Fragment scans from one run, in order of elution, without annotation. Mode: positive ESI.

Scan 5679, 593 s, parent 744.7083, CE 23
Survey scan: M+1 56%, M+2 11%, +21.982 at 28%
184.0735: 100
216.0830: 45
183.9254: 45
339.0925: 44
109.9744: 44
608.6155: 43
143.8938: 39
172.1162: 39
135.0000: 39

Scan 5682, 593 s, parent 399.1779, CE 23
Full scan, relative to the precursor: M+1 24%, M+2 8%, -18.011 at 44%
399.1776: 100
381.3562: 1
116.1071: 1
380.3506: 1
134.1177: 1
127.1115: 1
57.0698: 1
348.7872: 1
248.7726: 1
278.2832: 1

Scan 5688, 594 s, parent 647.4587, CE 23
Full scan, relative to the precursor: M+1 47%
647.4581: 100
441.2917: 1

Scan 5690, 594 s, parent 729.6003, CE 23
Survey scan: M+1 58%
729.5999: 100
645.5893: 5
715.6264: 3
687.6365: 2
461.3282: 2
644.5894: 2
202.0655: 1
627.5788: 1
159.0600: 1
400.7884: 1
130.8926: 1
477.2588: 1
207.2031: 1
99.9913: 1
141.8749: 1
265.9865: 1

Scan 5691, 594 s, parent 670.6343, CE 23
481.4247: 100
509.4562: 95
646.5912: 80
102.1275: 76
453.3955: 56
657.6017: 47
425.3623: 47
369.2995: 38
397.3313: 21
628.5834: 12
244.1906: 10
340.3235: 10

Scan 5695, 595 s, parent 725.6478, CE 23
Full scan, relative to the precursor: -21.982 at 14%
536.4751: 100
707.7101: 75
426.3661: 67
425.3623: 53
564.5065: 45
508.4432: 38
535.4709: 25
563.5035: 14
507.4406: 12
706.7058: 8
689.6990: 6
537.4774: 5
627.5314: 5
709.3804: 4
592.5388: 4
666.4800: 4
271.2269: 4
589.0129: 3
233.2959: 3
518.1165: 3
102.1281: 3
497.5526: 3

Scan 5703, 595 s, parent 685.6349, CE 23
643.5870: 100
430.0893: 53
429.0882: 35
431.0861: 27
391.3053: 22
355.0695: 20
625.5758: 20
356.0711: 19
359.0280: 16
685.6346: 15
360.0292: 14
412.3504: 12
384.3203: 9
221.0845: 9
468.4132: 9
361.0273: 8
552.5074: 7
383.3156: 7
357.0674: 7
225.0431: 7
411.3460: 6
580.5358: 6

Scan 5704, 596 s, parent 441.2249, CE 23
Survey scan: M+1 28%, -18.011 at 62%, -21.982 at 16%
441.2246: 100
255.9880: 1
56.9460: 1

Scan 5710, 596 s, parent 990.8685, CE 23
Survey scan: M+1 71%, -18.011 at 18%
922.7237: 100
863.6498: 23
627.1551: 15
912.5545: 14
210.0763: 14
589.4810: 14
807.7380: 14
577.5204: 13
934.1906: 13
144.0916: 12
197.1691: 12
127.0738: 12
598.5820: 11
216.7667: 11
421.1122: 10

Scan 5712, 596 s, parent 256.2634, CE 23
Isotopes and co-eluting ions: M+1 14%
256.2632: 100
256.1854: 1

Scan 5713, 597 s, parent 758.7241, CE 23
299.0616: 100
184.0733: 70
429.0885: 48
359.0285: 48
355.0701: 48
503.1071: 45
415.0366: 45
281.0511: 39
239.0952: 27
504.1081: 22
341.0172: 18
356.0717: 15
300.0629: 15
149.0453: 15
430.0900: 14
221.0847: 13
416.0376: 12
167.0556: 11
225.0436: 11
202.0890: 7
698.6124: 5
360.0295: 5

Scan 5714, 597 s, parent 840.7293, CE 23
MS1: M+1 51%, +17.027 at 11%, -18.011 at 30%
605.5508: 100
655.5660: 95
507.4045: 95
509.4192: 75
493.3896: 62
759.6459: 62
577.5209: 61
184.0730: 56
369.2984: 51
397.3323: 44
791.6794: 42
207.9980: 41
202.0593: 40
475.3792: 40
769.4742: 38
249.0175: 33
102.1275: 29

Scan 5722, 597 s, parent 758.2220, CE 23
299.0617: 100
503.1074: 71
429.0884: 66
184.0732: 63
355.0697: 41
359.0290: 38
415.0362: 34
281.0508: 30
715.6251: 24
239.0953: 19
716.6296: 19
221.0846: 13
102.1275: 12
461.3299: 11
167.0556: 9
149.0451: 8
341.0178: 7
225.0438: 7
295.1035: 7
758.2211: 6
202.9469: 6
284.3497: 6

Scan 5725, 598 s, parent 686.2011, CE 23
643.5869: 100
644.5897: 59
431.0867: 44
391.3057: 27
429.0902: 20
430.0894: 18
355.0705: 17
357.0671: 16
625.5792: 15
626.5813: 10
359.0287: 9
384.3187: 9
383.3157: 9
356.0698: 8
239.0945: 7
361.0252: 7
686.2003: 6
171.0141: 6
221.0844: 6
412.3502: 6
392.3086: 5
411.3472: 5

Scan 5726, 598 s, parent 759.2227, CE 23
184.0733: 100
299.0617: 46
300.0622: 34
430.0886: 32
504.1064: 32
429.0894: 25
281.0511: 22
356.0706: 21
416.0366: 20
359.0279: 18
355.0706: 18
415.0352: 18
716.6290: 14
475.3781: 11
239.0953: 11
149.0451: 11
503.1060: 9
360.0276: 8
167.0552: 7
341.0189: 7
295.1042: 6
376.1197: 6

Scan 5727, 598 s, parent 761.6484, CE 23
184.0734: 100
464.3813: 81
600.5054: 58
463.3784: 47
599.5039: 15
466.3979: 13
299.0628: 12
462.3656: 11
461.3630: 9
185.0771: 9
506.1038: 8
301.0601: 8
577.5182: 7
202.0889: 7
357.0671: 6
430.0888: 6
432.0878: 5
744.6221: 5
465.3923: 5
418.0331: 5
416.0381: 5
239.0946: 5

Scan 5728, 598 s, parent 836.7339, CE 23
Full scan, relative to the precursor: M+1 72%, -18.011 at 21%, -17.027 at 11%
535.4347: 100
563.4660: 80
579.5337: 52
651.5364: 26
591.4980: 21
523.4707: 19
102.1277: 14
551.5039: 13
577.4788: 12
749.5020: 12
223.1694: 9
421.6899: 8
207.9993: 8
567.0781: 7
197.8536: 6

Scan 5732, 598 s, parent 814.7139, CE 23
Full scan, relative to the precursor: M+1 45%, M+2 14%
184.0734: 100
481.3879: 85
579.5357: 64
509.4192: 60
629.5488: 36
729.5998: 17
202.0657: 15
146.9476: 10
518.0253: 10
467.3736: 10
751.8521: 10
446.4714: 10
281.7399: 9
229.0735: 9
699.4377: 9

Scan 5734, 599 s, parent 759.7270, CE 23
184.0733: 100
299.0616: 53
504.1088: 46
430.0903: 41
505.1065: 38
463.3760: 38
429.0884: 34
503.1085: 31
300.0623: 25
599.5045: 23
281.0512: 22
431.0861: 20
355.0700: 20
415.0370: 18
356.0709: 17
475.3788: 15
282.0510: 15
717.6270: 13
221.0847: 12
416.0372: 12
239.0951: 12
301.0590: 11

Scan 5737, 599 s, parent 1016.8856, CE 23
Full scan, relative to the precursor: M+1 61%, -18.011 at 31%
948.7409: 100
615.4996: 40
603.5312: 37
889.6679: 37
202.0890: 34
506.1512: 19
895.9311: 19
135.1095: 19
196.8237: 18

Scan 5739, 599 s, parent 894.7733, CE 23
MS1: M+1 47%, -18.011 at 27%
615.4977: 100
613.4823: 88
601.5180: 42
277.2169: 27
351.2522: 19
295.2280: 10
599.5016: 7
275.2008: 7
102.1278: 6
614.4858: 6
202.0658: 5
339.2891: 5
493.3899: 5
279.2331: 4
151.1118: 4
211.9456: 3
198.9720: 3
348.3609: 3
276.7459: 3
222.1933: 3

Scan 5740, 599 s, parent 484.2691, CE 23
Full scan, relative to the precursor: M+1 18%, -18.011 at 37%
484.2756: 100
209.1173: 29
399.1771: 24
467.3578: 21
133.0861: 20
89.0596: 19
470.2279: 11
94.9851: 11

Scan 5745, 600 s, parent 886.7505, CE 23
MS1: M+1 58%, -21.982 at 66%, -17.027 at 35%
589.4821: 100
613.4820: 62
184.0730: 54
575.5038: 49
697.5869: 41
599.5044: 38
725.6214: 27
102.1279: 25
277.2166: 19
426.3679: 15
696.5887: 15
886.7594: 15
669.5580: 15
397.3308: 11
573.4899: 11
427.3646: 9
851.7056: 9
587.4656: 8
453.3950: 8
534.4205: 8
678.4976: 8
160.9785: 7

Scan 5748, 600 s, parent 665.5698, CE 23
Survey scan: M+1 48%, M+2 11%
665.5688: 100
609.3978: 3
553.3332: 2
552.3324: 1
202.0657: 1
236.8275: 1
625.4929: 1

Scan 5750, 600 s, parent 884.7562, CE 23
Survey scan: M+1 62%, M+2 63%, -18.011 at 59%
695.5816: 100
723.6125: 67
425.3620: 45
667.5505: 39
453.3936: 32
397.3310: 31
184.0732: 14
884.7589: 14
639.5195: 13
102.1277: 10
369.2994: 9
481.4256: 6
255.2318: 5
541.4474: 3
696.5847: 3
724.6192: 3
227.2007: 3
99.0809: 2
569.4792: 2
513.4161: 2

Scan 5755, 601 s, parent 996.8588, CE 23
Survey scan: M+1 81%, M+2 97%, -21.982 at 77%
613.4800: 100
615.4958: 88
436.4485: 33
867.9337: 32
666.4719: 32
186.1316: 31
229.1427: 30
651.2609: 30
577.2433: 30

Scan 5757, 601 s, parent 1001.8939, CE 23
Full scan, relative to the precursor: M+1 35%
184.0734: 100
752.6117: 19
204.8645: 15
311.2315: 15
111.1215: 15
144.8559: 14

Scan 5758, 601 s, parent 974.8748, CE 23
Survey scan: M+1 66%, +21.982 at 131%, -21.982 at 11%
102.1277: 100
889.7100: 48
184.0730: 18
890.7141: 8
615.4995: 4
833.7333: 4
241.1879: 3

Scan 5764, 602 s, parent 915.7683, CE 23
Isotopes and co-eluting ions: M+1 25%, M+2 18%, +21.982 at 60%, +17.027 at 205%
355.0698: 100
426.3666: 38
429.0883: 37
425.3626: 37
397.3314: 36
299.0615: 35
454.3972: 35
453.3932: 31
371.1014: 29
359.0284: 29
398.3338: 26
356.0695: 25
223.0633: 19
599.5006: 14
281.0500: 14
601.5131: 14
482.4264: 13
430.0883: 12
184.0731: 11
341.0177: 11
481.4230: 11
370.3020: 10

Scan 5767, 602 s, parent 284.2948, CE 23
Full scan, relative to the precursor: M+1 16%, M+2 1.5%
284.2946: 100

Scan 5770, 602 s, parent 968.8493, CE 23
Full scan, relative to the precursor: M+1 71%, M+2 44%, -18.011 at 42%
102.1277: 100
184.0734: 2

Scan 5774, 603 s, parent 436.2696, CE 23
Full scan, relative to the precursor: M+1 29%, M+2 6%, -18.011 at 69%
285.9200: 100
60.0609: 97
100.0508: 90
63.0491: 80
114.1541: 74

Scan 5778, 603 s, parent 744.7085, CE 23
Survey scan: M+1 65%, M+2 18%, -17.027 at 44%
184.0733: 100
603.5328: 56
305.7574: 42
577.3605: 37
128.8499: 37
703.5107: 37
162.0355: 36
428.4905: 36

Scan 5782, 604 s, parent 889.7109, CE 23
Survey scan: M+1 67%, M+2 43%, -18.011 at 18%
889.7100: 100
102.1277: 2
590.4871: 2
589.4822: 1
616.4969: 1
184.0730: 1
854.4285: 1
575.5038: 1
601.5154: 1
765.6779: 1
592.4926: 1
410.7350: 1
246.8082: 1
369.1216: 1

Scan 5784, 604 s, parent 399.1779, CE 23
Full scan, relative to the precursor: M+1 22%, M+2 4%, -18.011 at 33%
399.1777: 100
380.3530: 2
134.1175: 2
116.1069: 1
381.3548: 1
202.0657: 1
57.0698: 1
242.8526: 1
116.0125: 1

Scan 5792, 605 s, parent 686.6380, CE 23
644.5901: 100
431.0867: 62
338.3421: 46
430.0904: 29
355.0700: 21
686.6409: 21
429.0883: 20
357.0672: 19
626.5786: 18
350.3424: 16
361.0267: 14
432.0873: 14
356.0719: 14
359.0282: 13
392.3080: 10
391.3057: 9
221.0844: 9
643.5871: 8
321.3148: 8
360.0288: 8
668.6234: 5
225.0429: 5

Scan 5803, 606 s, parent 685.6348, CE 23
643.5868: 100
430.0894: 52
429.0886: 39
431.0871: 28
355.0700: 28
356.0708: 24
391.3054: 19
359.0287: 18
685.6402: 17
625.5764: 17
360.0287: 14
221.0843: 11
357.0681: 11
239.0952: 11
361.0261: 7
341.0178: 6
342.0177: 6
299.0618: 5
389.2907: 5
644.5898: 5
407.3009: 5
295.1039: 4

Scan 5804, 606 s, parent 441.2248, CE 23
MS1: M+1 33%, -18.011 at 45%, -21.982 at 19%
441.2246: 100
202.0657: 2
53.0511: 1
94.9176: 1
200.8055: 1

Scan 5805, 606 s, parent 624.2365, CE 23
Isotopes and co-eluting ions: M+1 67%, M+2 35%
325.3108: 100
323.2948: 73
369.1226: 25
202.0656: 24
295.1039: 23
225.0415: 21
239.0948: 19
360.3196: 17
153.0035: 17
481.4924: 14
221.0843: 13
347.7287: 12
80.1120: 12
128.9737: 12
165.0677: 11
147.8943: 11

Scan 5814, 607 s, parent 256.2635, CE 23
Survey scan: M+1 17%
256.2632: 100
256.1861: 1

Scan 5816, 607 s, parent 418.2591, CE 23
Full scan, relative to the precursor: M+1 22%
374.0604: 100
152.9723: 90
54.0366: 90
250.7245: 87
58.0050: 83
213.9773: 82
172.9189: 81
50.9462: 73

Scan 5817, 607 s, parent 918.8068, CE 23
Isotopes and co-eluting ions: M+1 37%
601.5165: 100
603.5330: 79
883.7629: 45
102.1277: 38
600.5048: 29
831.5850: 23
261.2200: 20
386.3482: 18
500.7836: 17
599.5004: 17
247.3049: 16
478.1699: 16
743.4802: 16
207.9032: 14
437.1661: 13

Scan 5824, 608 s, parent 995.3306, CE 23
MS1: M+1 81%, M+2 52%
295.1028: 100
221.0844: 93
369.1221: 92
239.0946: 80
370.1219: 49
296.1030: 46
222.0844: 31
299.0616: 29
225.0428: 28
240.0951: 23
313.1141: 18
355.0690: 16
281.0510: 12
167.0554: 10
370.0964: 8
429.0865: 7
854.7897: 7
846.4313: 7
181.0480: 7
452.8185: 7
781.3546: 7

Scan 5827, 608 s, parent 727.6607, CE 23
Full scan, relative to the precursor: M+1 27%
643.5876: 100
538.4908: 82
510.4601: 63
482.4284: 40
509.4566: 30
481.4259: 26
537.4870: 26
685.6353: 23
454.3964: 21
625.5767: 21
566.5215: 18
426.3660: 18
391.3066: 15
453.3932: 14
102.1278: 12
425.3628: 10
565.5200: 7
389.2908: 5
667.6299: 5
202.0890: 4
81.0700: 4
95.0857: 3

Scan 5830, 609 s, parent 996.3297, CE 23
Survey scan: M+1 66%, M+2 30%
221.0845: 100
295.1031: 97
239.0948: 96
225.0429: 56
369.1221: 51
299.0620: 46
371.1211: 33
296.1044: 31
167.0558: 28
240.0957: 27
370.1243: 26
297.1021: 26
222.0851: 25
149.0452: 21
223.0814: 20
301.0601: 20
300.0618: 18
241.0919: 16
281.0517: 14
357.0694: 13
277.2158: 13
613.4820: 12

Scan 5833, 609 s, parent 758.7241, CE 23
299.0619: 100
503.1072: 77
429.0887: 63
355.0703: 42
184.0734: 39
504.1074: 34
281.0511: 32
415.0362: 32
359.0292: 26
430.0891: 21
239.0955: 20
300.0625: 18
221.0848: 17
716.6298: 15
295.1034: 11
356.0711: 10
167.0553: 8
341.0179: 8
202.0888: 8
225.0434: 7
360.0291: 6
222.0857: 5

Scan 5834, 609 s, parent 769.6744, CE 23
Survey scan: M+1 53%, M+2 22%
769.6750: 100
229.0013: 3
449.2922: 2
435.2784: 2
281.1054: 1
213.0067: 1
519.3715: 1
88.1122: 1
267.0903: 1
297.1031: 1
524.4897: 1

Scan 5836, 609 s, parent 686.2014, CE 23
643.5870: 100
644.5900: 61
431.0862: 47
391.3060: 28
430.0890: 21
625.5755: 20
429.0887: 18
357.0669: 15
355.0706: 14
361.0258: 13
626.5759: 13
359.0281: 9
686.2023: 8
239.0947: 8
356.0712: 7
392.3080: 7
341.0181: 6
171.0140: 5
149.0448: 5
389.2901: 4
299.0617: 4
407.3001: 4

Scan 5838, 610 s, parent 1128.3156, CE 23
355.0700: 100
429.0884: 62
299.0619: 47
356.0705: 44
221.0843: 36
430.0892: 33
239.0949: 32
359.0284: 23
295.1033: 19
415.0359: 18
281.0513: 17
225.0428: 16
300.0623: 13
149.0450: 12
341.0176: 11
360.0283: 10
503.1087: 9
222.0839: 9
240.0959: 7
416.0374: 7
282.0517: 5
296.1045: 5

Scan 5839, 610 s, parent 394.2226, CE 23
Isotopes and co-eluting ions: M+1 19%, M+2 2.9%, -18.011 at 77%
209.1173: 100
91.8940: 25
58.0799: 25
109.9529: 24
56.0741: 23
57.9456: 22
141.9845: 22

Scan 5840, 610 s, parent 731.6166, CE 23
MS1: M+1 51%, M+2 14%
731.6150: 100
184.0734: 1

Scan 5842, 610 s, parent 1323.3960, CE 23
237.0791: 100
238.0798: 24
239.0769: 9
311.0994: 6
163.0605: 4
340.0940: 3
615.8903: 3
1169.3972: 3
731.6165: 3
159.9578: 3
414.1148: 3
539.8163: 3

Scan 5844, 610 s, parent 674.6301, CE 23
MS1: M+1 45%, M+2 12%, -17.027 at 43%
660.6069: 100
620.6276: 72
89.0600: 68
372.8248: 61
430.8400: 57
133.0862: 56
547.3104: 54
234.0359: 53
255.0800: 53

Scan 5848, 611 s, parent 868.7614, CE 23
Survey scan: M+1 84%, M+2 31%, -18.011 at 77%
535.4734: 100
507.4402: 93
425.3630: 73
493.3881: 55
397.3307: 51
551.5027: 50
207.9986: 44
102.1276: 44
577.5187: 44
563.5057: 40
732.6194: 38
184.0737: 30
263.1649: 25
631.2296: 23
93.9136: 22
280.3376: 22
144.1201: 22
191.8650: 21
102.1226: 20

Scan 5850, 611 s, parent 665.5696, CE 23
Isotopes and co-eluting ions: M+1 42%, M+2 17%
665.5687: 100
609.3983: 2
553.3345: 2
153.2019: 1
102.0110: 1
161.1956: 1
654.8270: 1
394.9387: 1

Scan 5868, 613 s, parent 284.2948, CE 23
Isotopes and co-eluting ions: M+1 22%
284.2946: 100

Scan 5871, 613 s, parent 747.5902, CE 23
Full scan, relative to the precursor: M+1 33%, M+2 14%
747.5928: 100
184.0736: 34
689.8665: 10
593.3691: 9

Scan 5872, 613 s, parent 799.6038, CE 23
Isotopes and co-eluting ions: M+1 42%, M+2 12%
731.6157: 100
88.1120: 7
732.6213: 5
89.1154: 2

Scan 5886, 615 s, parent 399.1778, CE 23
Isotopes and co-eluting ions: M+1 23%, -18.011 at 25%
399.1778: 100
134.1172: 2
116.1069: 1
380.3525: 1
202.0658: 1
381.3604: 1
61.9534: 1
81.0699: 1

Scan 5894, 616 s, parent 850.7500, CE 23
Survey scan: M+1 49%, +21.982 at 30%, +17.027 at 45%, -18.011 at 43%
549.4517: 100
493.3889: 95
577.4803: 93
551.4643: 89
661.6126: 85
731.6142: 84
591.5000: 47
537.4848: 34
102.1278: 32
607.5651: 30
202.0890: 26
563.4677: 25
782.5637: 20
743.5665: 18
565.5179: 18
821.5276: 17
521.4201: 17
184.0741: 17
241.9906: 16
203.8810: 15
150.9550: 15
562.9766: 15

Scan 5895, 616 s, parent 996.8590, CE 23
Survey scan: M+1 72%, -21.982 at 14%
184.0736: 100
202.0657: 74
202.0889: 60
731.6160: 56
288.9229: 52
148.8280: 42

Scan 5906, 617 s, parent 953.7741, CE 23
953.7667: 100
355.0698: 89
184.0733: 62
429.0892: 53
371.1014: 43
356.0708: 39
359.0291: 27
299.0619: 26
430.0888: 19
445.1196: 18
223.0640: 18
281.0511: 16
357.0670: 14
300.0633: 14
202.0890: 12
372.1016: 11
446.1231: 10
431.0908: 10
360.0279: 9
297.0833: 9
285.0122: 8
202.0659: 8

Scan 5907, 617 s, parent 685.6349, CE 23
643.5864: 100
430.0893: 74
429.0887: 54
431.0861: 39
356.0700: 30
355.0699: 29
359.0280: 26
391.3053: 23
685.6410: 20
625.5766: 19
360.0281: 18
357.0667: 13
221.0846: 12
239.0948: 12
361.0265: 10
341.0176: 9
73.0467: 8
240.0948: 7
299.0611: 6
644.5870: 6
342.0179: 5
295.1035: 5

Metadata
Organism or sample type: Homo sapiens
Acquired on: Thermo Orbitrap Exploris 240
Sample: material: cultured fibroblast cells; time: 72 hours post infection; strain: HFF-hTERT fibroblasts; treatment: HCMV infection (TB40/E-GFP); chromatography: Reversed phase; Phenomenex Kinetex C18 (100 x 2.1mm,2.6um)
Study: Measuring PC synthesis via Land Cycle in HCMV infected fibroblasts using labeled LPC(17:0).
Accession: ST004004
